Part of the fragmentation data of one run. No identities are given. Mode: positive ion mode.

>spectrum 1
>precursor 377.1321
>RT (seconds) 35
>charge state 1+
M/Z | Height
---: | ---:
123.8934 | 13
143.0013 | 27
148.0376 | 13
150.0768 | 15
158.9964 | 29
161.0125 | 18
176.0687 | 27
177.0071 | 27
179.0561 | 25
200.1400 | 14
204.0633 | 154
205.0012 | 24
206.0419 | 83
207.0506 | 128
215.1013 | 19
345.4007 | 16
359.1228 | 111
377.1328 | 999

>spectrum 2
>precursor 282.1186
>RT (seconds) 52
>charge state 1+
M/Z | Height
---: | ---:
113.1413 | 52
132.1494 | 48
161.9596 | 55
166.1635 | 44
170.9589 | 59
174.0654 | 75
218.0388 | 999
250.0651 | 384
251.0719 | 371
278.0615 | 55

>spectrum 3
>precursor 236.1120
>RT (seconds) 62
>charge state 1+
M/Z | Height
---: | ---:
99.1264 | 17
132.0804 | 24
159.0654 | 999
170.0451 | 24
188.0563 | 24
190.1235 | 140

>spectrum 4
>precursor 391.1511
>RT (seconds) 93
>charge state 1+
M/Z | Height
---: | ---:
149.0238 | 166
162.0526 | 67
163.1560 | 15
179.0555 | 100
187.8682 | 15
204.0632 | 132
206.0431 | 173
220.0582 | 22
221.0668 | 57
234.0741 | 58
331.1282 | 21
373.1385 | 79
391.1514 | 999

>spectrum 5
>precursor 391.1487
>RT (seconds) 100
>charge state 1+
M/Z | Height
---: | ---:
149.0232 | 124
157.1598 | 11
167.0352 | 11
179.0557 | 49
197.2382 | 12
204.0637 | 151
206.0426 | 145
220.0580 | 40
221.0668 | 105
288.1804 | 161
299.1016 | 12
331.1259 | 45
341.1086 | 12
373.1382 | 91
391.1482 | 999

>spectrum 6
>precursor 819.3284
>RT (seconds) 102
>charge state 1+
M/Z | Height
---: | ---:
164.8991 | 13
206.0428 | 166
208.0584 | 24
221.0661 | 104
222.0740 | 78
234.0741 | 56
294.9346 | 17
361.1374 | 34
403.1461 | 96
421.1585 | 999
637.9940 | 17

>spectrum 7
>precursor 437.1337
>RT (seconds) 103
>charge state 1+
M/Z | Height
---: | ---:
134.0211 | 75
148.0373 | 37
192.0631 | 220
208.0584 | 999
220.0590 | 40
222.0739 | 49
268.0494 | 141
318.9058 | 38
419.1154 | 174
437.1307 | 392

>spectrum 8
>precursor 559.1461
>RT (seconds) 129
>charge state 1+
M/Z | Height
---: | ---:
81.0919 | 52
86.0601 | 83
101.8997 | 56
105.9583 | 57
163.0394 | 122
171.0862 | 63
185.2317 | 52
216.0401 | 123
344.7207 | 57
361.0915 | 106
363.9257 | 74
377.0852 | 112
488.5039 | 68
495.1472 | 707
551.5641 | 60
559.1461 | 999

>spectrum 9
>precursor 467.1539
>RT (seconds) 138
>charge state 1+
M/Z | Height
---: | ---:
102.9775 | 8
143.0816 | 193
163.0394 | 237
269.1288 | 51
287.1393 | 14
305.0990 | 11
305.1350 | 17
307.0840 | 10
434.1824 | 11
467.1528 | 999

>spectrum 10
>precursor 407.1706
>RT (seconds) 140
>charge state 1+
M/Z | Height
---: | ---:
170.0801 | 24
204.9219 | 22
206.0810 | 50
297.0882 | 32
315.0968 | 128
317.3328 | 28
357.1083 | 26
371.1661 | 92
375.1182 | 168
389.1349 | 35
407.1717 | 999

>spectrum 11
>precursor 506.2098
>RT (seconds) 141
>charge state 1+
M/Z | Height
---: | ---:
81.0338 | 19
89.0388 | 12
109.0283 | 12
117.0336 | 12
121.0286 | 912
135.0443 | 33
145.0286 | 53
163.0393 | 999
164.0710 | 18
165.0549 | 213
177.0551 | 20
181.0498 | 28
182.0815 | 630
307.0813 | 54
325.0922 | 36

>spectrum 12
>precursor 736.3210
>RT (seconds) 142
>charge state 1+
M/Z | Height
---: | ---:
120.0811 | 37
138.0914 | 178
162.0553 | 42
164.0710 | 231
172.0399 | 134
177.0788 | 137
179.1186 | 42
191.1179 | 66
195.1133 | 209
197.1286 | 42
204.0659 | 849
209.1286 | 318
210.1366 | 156
316.1120 | 34
329.2092 | 57
342.1818 | 37
358.1786 | 54
368.1620 | 177
369.1689 | 150
400.1871 | 999
401.1960 | 403
736.3257 | 35

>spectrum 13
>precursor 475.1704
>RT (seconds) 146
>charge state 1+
M/Z | Height
---: | ---:
85.0281 | 52
103.1387 | 52
163.0392 | 375
286.0672 | 232
304.0791 | 815
318.0943 | 282
319.1037 | 321
443.1363 | 110
475.1664 | 999

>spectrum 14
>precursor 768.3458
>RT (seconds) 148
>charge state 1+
M/Z | Height
---: | ---:
138.0918 | 209
162.0558 | 38
164.0710 | 189
172.0397 | 136
177.0779 | 94
180.1265 | 33
191.1180 | 58
195.1133 | 144
197.1290 | 38
204.0660 | 905
209.1291 | 383
210.1364 | 127
234.0723 | 39
329.2092 | 52
358.1754 | 50
368.1621 | 59
373.2014 | 39
400.1870 | 999
401.1950 | 355
402.2023 | 38
752.2001 | 39
768.3422 | 65

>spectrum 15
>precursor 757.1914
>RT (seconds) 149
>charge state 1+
M/Z | Height
---: | ---:
119.0492 | 78
147.0442 | 999
163.0391 | 263
182.0818 | 71
194.0813 | 79
212.0920 | 82
220.0974 | 91
252.1229 | 41
283.0607 | 116
291.0876 | 73
299.0540 | 249
301.1191 | 40
313.0724 | 167
329.0655 | 475
335.1255 | 28
339.0864 | 35
353.0659 | 155
383.0771 | 112
395.0778 | 39
413.0880 | 35
431.0971 | 93
449.1082 | 95

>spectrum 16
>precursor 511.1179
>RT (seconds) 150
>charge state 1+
M/Z | Height
---: | ---:
117.1109 | 20
163.0392 | 119
169.1224 | 32
292.3119 | 23
511.1237 | 999

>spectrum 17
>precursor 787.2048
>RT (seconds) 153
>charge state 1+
M/Z | Height
---: | ---:
145.0286 | 319
163.0394 | 761
177.0549 | 999
182.0815 | 81
287.0561 | 74
299.0552 | 374
313.0711 | 234
324.0765 | 87
325.0742 | 93
329.0656 | 608
343.0825 | 333
353.0663 | 228
367.0833 | 152
383.0757 | 106
395.0765 | 104
397.0948 | 72
413.0865 | 86
431.1013 | 146
445.1117 | 98
449.1083 | 144
463.1240 | 84
538.1565 | 82

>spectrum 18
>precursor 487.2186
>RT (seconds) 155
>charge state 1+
M/Z | Height
---: | ---:
83.0855 | 9
85.0289 | 8
88.8884 | 8
107.0656 | 9
145.0282 | 41
148.8884 | 9
151.9633 | 8
157.1600 | 11
163.0394 | 73
177.0550 | 135
207.1392 | 15
215.9638 | 11
275.0779 | 10
333.0004 | 10
335.0953 | 215
417.3209 | 9
455.5419 | 9
487.2155 | 999

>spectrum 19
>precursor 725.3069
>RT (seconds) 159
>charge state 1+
M/Z | Height
---: | ---:
122.0602 | 28
138.0914 | 33
152.0708 | 226
166.0865 | 156
172.0394 | 129
182.0816 | 344
190.0505 | 28
194.0814 | 991
200.0923 | 36
204.0659 | 999
212.0921 | 892
259.1080 | 47
283.1072 | 56
301.1185 | 142
315.1344 | 70
319.1298 | 97
323.1026 | 41
325.1176 | 137
333.1442 | 92
343.1288 | 38
357.1454 | 98
508.2083 | 38

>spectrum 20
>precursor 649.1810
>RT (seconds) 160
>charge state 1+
M/Z | Height
---: | ---:
98.9756 | 80
110.9758 | 39
237.0061 | 63
255.0182 | 36
261.0802 | 162
264.0654 | 57
269.0351 | 112
279.0907 | 447
293.0323 | 80
297.1010 | 371
303.0905 | 38
307.0854 | 97
311.0438 | 73
315.1124 | 37
321.1013 | 44
325.0966 | 115
333.1028 | 161
393.1216 | 37
423.1330 | 106
441.1440 | 180
459.1324 | 70
603.1753 | 999

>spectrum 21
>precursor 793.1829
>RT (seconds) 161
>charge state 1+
M/Z | Height
---: | ---:
91.9092 | 22
96.9734 | 17
145.0282 | 27
177.0545 | 128
179.0553 | 41
208.0582 | 82
234.0740 | 542
234.1111 | 21
305.0419 | 94
419.0760 | 39
437.0844 | 414
455.0958 | 121
673.1536 | 83
793.1926 | 999

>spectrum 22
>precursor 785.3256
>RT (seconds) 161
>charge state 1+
M/Z | Height
---: | ---:
136.0758 | 56
154.1706 | 34
172.0643 | 36
211.7551 | 35
226.1080 | 999
273.1230 | 37
298.9447 | 40
303.1330 | 253
311.1019 | 37
315.1333 | 52
319.1285 | 124
331.1291 | 62
332.1365 | 140
333.1447 | 215
339.0978 | 70
343.1301 | 47
349.1399 | 66
371.1249 | 77
534.1847 | 53
556.0480 | 40
600.8452 | 41

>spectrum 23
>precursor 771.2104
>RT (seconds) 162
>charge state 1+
M/Z | Height
---: | ---:
117.0338 | 34
145.0286 | 236
177.0549 | 999
182.0815 | 54
194.0814 | 106
212.0920 | 78
271.0605 | 32
283.0603 | 194
301.1183 | 36
309.0755 | 40
311.1027 | 31
313.0706 | 339
321.0975 | 62
337.0710 | 145
339.1026 | 51
367.0818 | 77
371.1246 | 55
373.1404 | 53
379.0819 | 71
397.0922 | 60
415.1029 | 77
433.1132 | 78

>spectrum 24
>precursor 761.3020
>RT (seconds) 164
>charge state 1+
M/Z | Height
---: | ---:
148.0370 | 92
179.0556 | 999
180.0635 | 145
222.0737 | 22
248.0897 | 749
321.1210 | 10
379.1245 | 65
380.1356 | 155
405.1640 | 95
536.2017 | 13
585.2173 | 10
635.1817 | 12
746.1212 | 11
761.3019 | 208

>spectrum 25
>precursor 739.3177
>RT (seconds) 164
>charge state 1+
M/Z | Height
---: | ---:
136.0759 | 53
152.0707 | 18
166.0869 | 25
182.0819 | 117
194.0812 | 72
204.0659 | 292
212.0923 | 65
226.1079 | 999
259.1075 | 23
271.1080 | 17
301.1168 | 15
313.1190 | 19
333.1446 | 141
335.1236 | 26
339.0971 | 27
341.1143 | 157
351.1570 | 23
357.1451 | 26
371.1228 | 25
373.1396 | 186
477.4457 | 16
565.2004 | 18

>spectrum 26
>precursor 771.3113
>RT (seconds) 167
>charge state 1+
M/Z | Height
---: | ---:
117.0335 | 47
145.0286 | 251
177.0549 | 999
182.0814 | 267
194.0815 | 104
207.0658 | 72
212.0914 | 90
271.0601 | 48
283.0601 | 344
309.0764 | 67
313.0704 | 646
337.0710 | 272
339.0999 | 58
361.0718 | 66
367.0816 | 173
371.1262 | 80
373.1405 | 53
379.0817 | 117
397.0927 | 127
415.1036 | 148
433.1132 | 151
508.1735 | 61

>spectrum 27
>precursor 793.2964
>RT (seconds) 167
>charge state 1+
M/Z | Height
---: | ---:
179.0555 | 131
188.1501 | 20
208.0585 | 87
222.0741 | 28
234.0740 | 999
389.1323 | 49
391.1487 | 23
394.1139 | 118
437.0862 | 43
531.7375 | 25
537.6865 | 27
615.0533 | 25
729.2358 | 43
761.2631 | 112

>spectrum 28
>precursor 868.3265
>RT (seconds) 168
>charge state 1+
M/Z | Height
---: | ---:
136.0759 | 32
164.0705 | 113
258.0770 | 24
430.1392 | 50
446.1763 | 25
460.1490 | 60
461.1583 | 28
472.1503 | 53
474.1660 | 28
476.1844 | 26
488.1413 | 24
492.1781 | 70
502.1623 | 91
504.1783 | 24
516.1406 | 55
520.1731 | 26
523.1946 | 57
531.1612 | 53
563.1905 | 999
564.1979 | 293
578.1771 | 161
656.2103 | 67

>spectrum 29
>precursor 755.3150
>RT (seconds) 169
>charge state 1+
M/Z | Height
---: | ---:
138.0914 | 32
166.0866 | 38
182.0813 | 89
194.0819 | 37
212.0917 | 65
220.0976 | 29
224.0920 | 76
242.1033 | 113
281.0926 | 32
309.0868 | 31
315.0974 | 176
325.1196 | 68
341.1152 | 111
347.1248 | 73
368.1008 | 462
369.1087 | 999
387.1191 | 165
400.1277 | 267
401.1350 | 385
534.1889 | 197
538.2217 | 23
566.2144 | 698

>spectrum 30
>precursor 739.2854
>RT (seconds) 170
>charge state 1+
M/Z | Height
---: | ---:
136.0756 | 325
177.0547 | 300
182.0812 | 217
194.0813 | 444
212.0921 | 273
259.1080 | 377
271.1069 | 255
283.1089 | 119
287.1033 | 185
301.1181 | 508
311.1023 | 110
313.1195 | 187
319.1293 | 533
335.1243 | 242
337.1076 | 295
339.0985 | 256
340.1066 | 138
341.1141 | 649
343.1304 | 117
345.1440 | 161
371.1249 | 436
373.1402 | 999

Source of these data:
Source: Cucumis melo (melon)
MS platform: Q Exactive
Material: leaves
Treatment: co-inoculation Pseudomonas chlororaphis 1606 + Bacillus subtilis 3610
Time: 5 days
Data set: bacterized leaves
Tags: Leaves changes after bacterization
Repository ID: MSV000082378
